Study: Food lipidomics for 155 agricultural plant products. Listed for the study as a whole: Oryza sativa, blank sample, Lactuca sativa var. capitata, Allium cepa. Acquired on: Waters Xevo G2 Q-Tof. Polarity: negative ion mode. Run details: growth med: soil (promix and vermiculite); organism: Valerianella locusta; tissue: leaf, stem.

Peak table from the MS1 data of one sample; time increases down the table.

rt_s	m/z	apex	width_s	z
89	277.221	4.4e2	2	-
89	299.864	2.4e2	3	-
89	106.040	2.1e2	1	-
89	101.932	2.6e2	6	-
89	513.101	2.0e2	1	-
89	669.458	1.9e2	3	-
89	320.720	4.4e2	7	-
90	351.074	3.0e2	2	-
90	576.309	9.0e2	3	-
90	550.290	3.7e2	2	-
91	551.291	8.0e2	4	-
91	158.977	7.2e2	1	-
91	551.300	3.3e2	2	-
91	577.302	1.9e2	4	-
91	667.058	6.5e2	3	-
91	341.046	1.8e2	1	-
92	353.093	7.2e2	1	-
92	160.842	3.8e2	2	-
92	255.824	5.9e2	2	-
93	322.715	3.4e2	3	-
93	223.834	6.1e2	2	-
93	671.468	2.6e2	4	-
93	191.054	2.3e2	2	-
93	255.827	8.3e2	2	-
94	142.884	2.4e2	3	-
94	515.112	3.1e2	2	-
94	144.882	2.3e2	3	-
94	299.869	2.2e2	3	-
95	197.809	7.0e2	6	-
95	322.720	4.2e2	3	-
95	206.974	3.7e2	3	-
95	137.007	2.4e2	2	-
95	255.819	5.0e2	4	-
95	303.945	3.0e2	2	-
95	305.935	2.5e2	1	-
95	483.274	4.1e2	3	-
95	353.087	3.7e2	4	-
96	564.337	5.0e2	4	-
96	252.990	1.8e2	2	-
96	263.888	4.0e2	2	-
96	564.328	7.1e2	2	-
96	696.473	2.1e2	2	-
97	144.877	4.7e2	2	-
97	261.894	4.6e2	2	-
97	477.283	2.4e2	2	-
97	210.948	4.9e2	3	-
97	669.452	2.0e2	2	-
97	101.933	1.9e2	3	-
97	322.716	4.0e2	3	-
97	162.839	3.2e2	4	-
97	324.710	3.0e2	2	-
98	257.822	7.0e2	7	-
98	476.279	5.3e2	5	-
98	255.823	5.2e2	7	-
98	223.837	2.9e2	4	-
98	695.463	2.7e2	2	-
98	102.948	2.7e2	2	-
98	160.839	2.1e2	2	-
98	668.073	3.3e2	4	-
98	132.869	2.1e2	2	-
98	353.091	5.1e2	4	-
98	137.011	4.3e2	1	-
99	320.716	4.8e2	6	-
99	668.058	3.8e2	2	-
99	144.881	2.8e2	1	-
99	324.718	3.6e2	3	-
99	299.869	1.9e2	2	-
100	191.058	5.2e2	1	-
100	221.844	8.5e2	10	-
100	341.052	2.9e2	3	-
101	158.975	6.4e2	6	-
101	199.807	3.3e2	5	-
101	182.835	2.8e2	2	-
101	513.104	2.1e2	3	-
101	257.821	4.8e2	3	-
101	695.467	1.9e2	3	-
102	109.040	7.1e2	7	-
102	134.865	3.8e2	2	-
102	671.466	4.3e2	9	-
102	142.882	2.3e2	4	-
103	324.714	3.3e2	3	-
103	565.339	2.0e2	2	-
103	515.119	1.9e2	2	-
103	476.288	6.6e2	3	-
103	116.927	3.3e2	2	-
103	353.086	2.9e2	2	-
103	669.458	2.9e2	2	-
103	318.713	1.9e2	3	-
103	513.113	3.7e2	3	-
104	197.809	6.7e2	2	-
104	353.092	4.9e2	2	-
104	195.813	3.5e2	2	-
104	257.824	5.6e2	3	-
104	476.275	2.2e2	2	-
104	320.715	3.8e2	2	-
104	271.189	2.1e2	2	-
104	130.043	2.0e2	2	-
105	136.051	2.1e2	2	-
105	340.205	2.1e2	2	-
105	182.839	1.8e2	3	-
